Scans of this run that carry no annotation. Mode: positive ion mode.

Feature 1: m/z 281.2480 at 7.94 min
strong (>30%): 85.099 88.037 95.086 97.100 104.108 111.080 115.075 118.919 136.930 152.118 154.045 154.943 157.122 161.131 172.950 179.085 179.140 184.074 190.965 211.188 228.985 242.089 245.223 246.992 263.238 269.158 279.242

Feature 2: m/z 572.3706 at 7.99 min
strong (>30%): 184.073 572.374
medium (5-30%): 104.105 106.049 389.307 570.358
weak (<5%): 86.092 87.099 119.085 124.999 135.118 136.932 145.101 146.977 172.119 185.063 219.060 242.043 258.110 260.047 286.187 315.271 365.300 390.311 402.295 443.295 447.112 511.416 512.139 525.240 541.193 554.360 555.364 556.292 557.316 569.351

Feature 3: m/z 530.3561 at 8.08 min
strong (>30%): 471.286 530.356
medium (5-30%): 104.107 195.002 198.969 472.284 473.270 508.379 528.341
weak (<5%): 86.094 99.077 111.864 131.003 146.983 159.121 184.067 187.078 210.100 244.950 258.717 291.055 301.875 327.304 339.290 340.292 345.271 389.321 440.188 442.166 459.224 469.268 483.285 510.358 512.410 527.314 527.852

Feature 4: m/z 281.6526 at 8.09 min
strong (>30%): 184.075 228.979 245.227 246.993 255.998 262.120
medium (5-30%): 83.087 105.111 110.102 118.920 128.059 139.145 146.974 158.021 170.914 171.915 176.153 179.014 188.926 190.998 192.958 203.939 211.150 214.939 217.943 219.947 223.943 237.050 251.965 252.958 260.123 265.183 271.141 274.009

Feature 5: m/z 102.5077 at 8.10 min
strong (>30%): 79.016 88.021 97.026
medium (5-30%): 84.080

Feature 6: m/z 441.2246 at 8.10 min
strong (>30%): 441.227
medium (5-30%): 438.300 439.299
weak (<5%): 81.070 116.070 125.093 140.064 158.086 164.161 168.102 188.091 207.139 227.057 261.233 283.166 321.218 326.207 329.266 343.175 347.198 365.250 395.268 403.320 403.380 404.334 406.359 418.224 419.218 419.505 420.203 421.287 421.329 423.867 439.263 439.342 439.394

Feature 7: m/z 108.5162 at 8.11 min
strong (>30%): 80.928 87.004 96.009 97.953 98.013 99.944 105.009

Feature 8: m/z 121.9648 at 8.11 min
strong (>30%): 121.967
medium (5-30%): 90.946 111.040 113.969 119.027

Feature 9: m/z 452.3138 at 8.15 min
strong (>30%): 280.301 452.315
medium (5-30%): 298.312 314.277 353.173 450.254
weak (<5%): 90.052 91.050 98.068 155.181 199.025 262.156 281.302 282.203 305.237 311.259 313.276 324.345 335.162 335.275 341.187 378.277 381.245 386.156 386.775 401.283 407.204 409.278 417.293 431.165 432.347 433.265 434.340 449.226 449.301 450.296

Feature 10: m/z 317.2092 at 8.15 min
strong (>30%): 317.211
medium (5-30%): 109.099 134.103 149.061 155.072 192.998 205.139 213.057 215.239 253.069 255.084 256.249 278.016 284.150 293.043 296.065 313.210 315.222
weak (<5%): 159.114 210.973 266.114 295.888 315.079

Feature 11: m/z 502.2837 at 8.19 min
strong (>30%): 415.251 433.259 451.274 479.268
medium (5-30%): 95.083 104.105 184.074 327.292 365.303 397.242 398.249 416.263 434.265 452.275 469.279 474.280 480.272 481.273 499.337 502.289
weak (<5%): 99.080 119.087 128.102 177.057 189.116 328.296 363.290 364.302 392.181 419.181 433.217 451.664 456.542 465.323 469.141 500.398

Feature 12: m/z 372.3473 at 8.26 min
strong (>30%): 310.313 328.323 372.348
medium (5-30%): 205.151 254.290 283.263 292.299 298.309 303.022 311.320 329.316 356.190 356.317 370.281 370.331
weak (<5%): 91.962 107.085 151.145 154.942 169.014 175.146 185.133 213.946 242.025 257.268 268.303 280.190 281.287 283.102 302.225 321.888 327.141 330.330 343.215 354.326 355.294

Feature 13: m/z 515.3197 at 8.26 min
strong (>30%): 515.319
medium (5-30%): 340.296
weak (<5%): 85.097 144.096 145.105 155.005 179.049 248.058 283.106 293.046 297.125 302.202 308.729 325.156 327.282 339.284 341.254 341.731 349.748 350.146 411.152 411.232 415.310 434.276 449.242 450.279 466.081 467.238 471.336 478.990 480.342 506.195 512.402 512.953 513.320 513.385

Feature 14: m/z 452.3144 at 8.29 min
strong (>30%): 280.300 452.315
medium (5-30%): 281.306 298.310 434.299
weak (<5%): 83.048 84.079 98.986 99.114 109.099 123.111 142.024 149.013 155.005 162.022 177.172 180.033 182.018 184.049 198.054 239.233 254.106 293.206 299.314 307.941 317.922 321.694 332.221 358.222 378.280 379.284 409.274 415.283 435.308 437.341 450.364

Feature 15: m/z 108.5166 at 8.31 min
strong (>30%): 87.002
medium (5-30%): 88.002 96.006 104.015

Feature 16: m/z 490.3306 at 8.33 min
strong (>30%): 490.332
medium (5-30%): 131.000 176.992 195.000 197.080 251.028 265.256 318.316 336.326 337.330 339.287 399.226 416.299 417.297 475.280
weak (<5%): 112.986 116.016 119.041 123.078 135.110 137.133 155.009 155.069 189.166 194.813 195.194 220.002 226.251 279.224 319.317 375.298 384.741 390.287 431.901 444.723 472.325

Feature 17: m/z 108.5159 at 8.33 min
strong (>30%): 87.004
medium (5-30%): 77.000 77.997 80.940 82.996 95.011 95.032 96.006 104.919

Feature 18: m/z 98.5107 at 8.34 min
strong (>30%): 87.002
medium (5-30%): 82.999 96.007
weak (<5%): 77.999

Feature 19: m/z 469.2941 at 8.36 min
strong (>30%): 155.010 229.047 469.295
medium (5-30%): 97.101 98.983 156.014 173.021 297.278 395.255
weak (<5%): 75.042 81.068 83.083 95.083 111.115 125.128 133.097 157.013 158.041 221.221 222.229 228.979 230.052 273.216 330.733 396.263 397.258 448.305

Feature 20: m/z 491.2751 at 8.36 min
strong (>30%): 491.277
medium (5-30%): 176.992 251.027 318.315 339.289 399.229 419.253 489.354
weak (<5%): 81.067 97.098 104.104 130.051 136.129 137.136 161.132 162.024 184.076 187.151 195.005 205.156 241.151 319.326 327.295 340.301 345.280 365.139 366.081 371.287 375.254 377.259 417.236 419.802 460.076 469.339 475.277 475.378

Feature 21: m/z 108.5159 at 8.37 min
strong (>30%): 87.002
medium (5-30%): 77.999 96.008 98.014 99.944
weak (<5%): 90.980

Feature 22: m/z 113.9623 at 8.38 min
strong (>30%): 90.945 91.001 113.962
medium (5-30%): 83.061 89.999 90.014 92.000 100.945 103.010 104.007 108.958

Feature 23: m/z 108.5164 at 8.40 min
strong (>30%): 87.003 96.008
medium (5-30%): 80.928 86.004 94.011 95.010 97.009 98.948

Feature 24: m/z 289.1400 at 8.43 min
strong (>30%): 170.913 188.924 195.946 213.958 226.940 231.966 244.952 267.266 269.982 287.138
medium (5-30%): 83.082 98.102 99.117 109.098 153.125 154.944 162.994 177.989 180.939 181.913 186.936 187.930 199.947 210.926 210.952 211.942 215.954 221.961 227.936 230.084 234.940 239.982 246.099 271.981 272.254 283.960

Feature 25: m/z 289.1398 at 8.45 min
strong (>30%): 188.925 213.955 226.939 244.948 267.268 269.982
medium (5-30%): 85.100 95.084 109.096 127.145 141.023 156.007 170.912 177.932 178.915 181.935 187.169 193.191 195.943 206.936 213.925 225.094 231.943 231.973 236.980 239.972 242.967 268.260 269.249 270.992 271.985 273.982 278.146 278.322 283.971 287.149

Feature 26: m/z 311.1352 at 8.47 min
strong (>30%): 85.100 170.916 188.925 213.956 214.955 226.941 227.936 231.969 244.950 245.955 267.269 269.981 271.986 287.139
medium (5-30%): 81.066 111.117 113.130 131.085 164.917 181.932 200.945 228.939 244.903 255.996 268.273 270.965 273.980 277.974 278.124 283.962 286.142 289.138 291.125 299.154 308.161 309.126

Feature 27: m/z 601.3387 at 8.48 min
strong (>30%): 341.305 583.327
medium (5-30%): 155.012 342.307 565.324 584.323 598.385
weak (<5%): 95.083 106.066 121.105 123.116 137.047 184.071 210.967 261.036 267.265 297.088 318.056 335.077 340.169 340.665 343.315 422.289 427.365 429.321 482.328 526.283 531.744 533.749 550.720 583.223 585.324 594.341 598.449 599.390 601.336

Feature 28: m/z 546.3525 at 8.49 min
strong (>30%): 104.105 487.280 546.355
medium (5-30%): 136.930 146.980 184.074 207.997 341.307 461.269 488.281 495.237 524.363 544.319 544.818
weak (<5%): 86.095 88.035 106.046 117.959 125.006 131.086 154.940 210.966 228.985 234.903 324.844 355.304 381.297 443.259 462.261 477.229 478.242 489.289 500.796 529.374 534.247 543.352

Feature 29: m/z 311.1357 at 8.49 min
strong (>30%): 85.102 188.922 213.959 214.941 226.941 237.991 240.102 244.954 256.002 267.266 269.980 271.986 278.128 289.143 299.156
medium (5-30%): 81.068 95.084 97.103 109.099 163.148 170.920 195.946 196.927 239.969 240.961 241.974 245.945 248.951 268.276 274.023 283.954 287.094 287.137 289.897 300.175 308.160

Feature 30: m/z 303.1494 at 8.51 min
strong (>30%): 88.037 118.917 136.930 154.942 172.953 210.969 228.981 291.174 299.675
medium (5-30%): 85.091 104.105 105.109 139.040 158.040 167.041 180.961 184.074 190.962 192.959 239.021 264.922 270.147 278.802 279.154 281.746 282.169 285.245 286.789 287.153 288.163 292.136 299.896 300.175

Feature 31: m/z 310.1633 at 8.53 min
strong (>30%): 214.939 227.937 240.105 252.958 256.003 299.674 308.161
medium (5-30%): 81.070 95.084 97.099 104.107 109.100 125.096 138.140 165.168 180.904 184.076 188.924 196.934 199.940 205.935 206.932 213.949 228.941 259.248 265.253 267.261 268.234 269.982 273.018 282.165 287.136 289.138 296.334 299.171 300.023

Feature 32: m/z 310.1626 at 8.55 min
strong (>30%): 95.084 177.042 188.926 226.935 227.939 237.994 240.099 243.955 252.956 254.014 256.008 270.987 282.111 283.961 299.148 299.170 308.168
medium (5-30%): 85.098 118.922 144.006 147.106 158.019 167.174 180.909 184.928 198.973 213.939 228.932 240.956 267.264 285.119 287.158 290.156 291.128 298.689 307.157

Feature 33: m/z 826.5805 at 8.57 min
strong (>30%): 341.307 526.314
medium (5-30%): 184.070 342.311 354.300 421.272 508.301 526.260 527.320 528.318
weak (<5%): 88.037 106.046 123.114 127.149 155.007 173.019 260.048 267.275 280.115 338.213 343.191 343.310 424.269 453.231 466.964 509.333 522.315 523.278 524.373 525.222 525.263 525.311 525.379 527.266 530.310 531.242

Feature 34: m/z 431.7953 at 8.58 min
strong (>30%): 431.797
medium (5-30%): 85.098 106.048 106.065 118.922 134.027 154.941 166.051 184.071 197.024 228.975 246.979 266.197 291.171 296.062 299.676 313.223 314.064 335.179 338.186 339.221 355.189 356.205 357.233 359.254 367.281 373.159 373.201 393.151 409.133 413.344 429.317 429.384

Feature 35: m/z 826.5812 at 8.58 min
strong (>30%): 341.307 526.312
medium (5-30%): 88.038 106.051 155.012 173.018 342.313 354.304 421.269 508.306 524.372 525.223 527.319 531.258
weak (<5%): 137.131 223.967 295.166 302.942 308.289 323.299 340.323 343.197 343.309 422.281 521.735 528.326 529.403 546.368 553.810 655.889 735.442 765.609 781.419 823.566 824.482 824.566

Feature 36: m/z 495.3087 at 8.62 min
strong (>30%): 98.983 155.011 173.021 229.047 495.311
medium (5-30%): 81.067 95.083 104.103 133.086 184.076 221.204 230.051 247.065 322.232 327.289 347.229 421.273
weak (<5%): 96.089 123.118 125.002 148.117 193.103 193.121 197.025 197.117 231.055 247.242 250.203 328.293 345.231 362.138 439.350 474.374 479.338 481.291 492.328

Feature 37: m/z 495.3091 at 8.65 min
strong (>30%): 155.009 229.046 327.291 495.310
medium (5-30%): 95.082 98.982 109.099 140.069 173.020 183.006 184.076 247.057 249.261 347.233 492.272
weak (<5%): 97.098 113.068 123.116 157.017 159.115 175.165 193.113 207.142 237.166 269.080 305.290 317.258 323.302 328.225 329.160 347.734 434.179 464.546 477.245 481.298 493.806

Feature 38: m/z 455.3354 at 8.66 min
strong (>30%): 455.335
medium (5-30%): 115.035
weak (<5%): 93.067 121.099 137.098 154.938 162.911 162.934 165.124 186.140 192.949 193.980 200.149 205.018 206.163 236.156 246.988 255.999 291.166 295.103 308.229 316.892 330.135 333.124 333.154 335.261 361.787 363.287 364.214 372.305 380.210 383.415 401.249 407.188 431.708 444.012

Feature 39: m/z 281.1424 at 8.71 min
strong (>30%): 81.066 88.036 95.082 109.099 170.912 180.910 188.923 213.941 226.939 279.149
medium (5-30%): 82.075 119.085 121.097 132.077 158.004 159.046 185.947 187.151 190.941 190.962 194.925 207.044 219.177 231.944 231.983 237.970 243.070 243.170 244.969 244.987 246.947 247.236 251.971 265.262 267.086 279.188

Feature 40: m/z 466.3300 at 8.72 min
strong (>30%): 466.331
medium (5-30%): 294.316 295.319 312.327
weak (<5%): 142.026 155.010 198.053 296.322 313.332 392.293 423.288 425.302 448.318 449.323

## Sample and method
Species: Mus musculus
Instrument: maXis
Preparation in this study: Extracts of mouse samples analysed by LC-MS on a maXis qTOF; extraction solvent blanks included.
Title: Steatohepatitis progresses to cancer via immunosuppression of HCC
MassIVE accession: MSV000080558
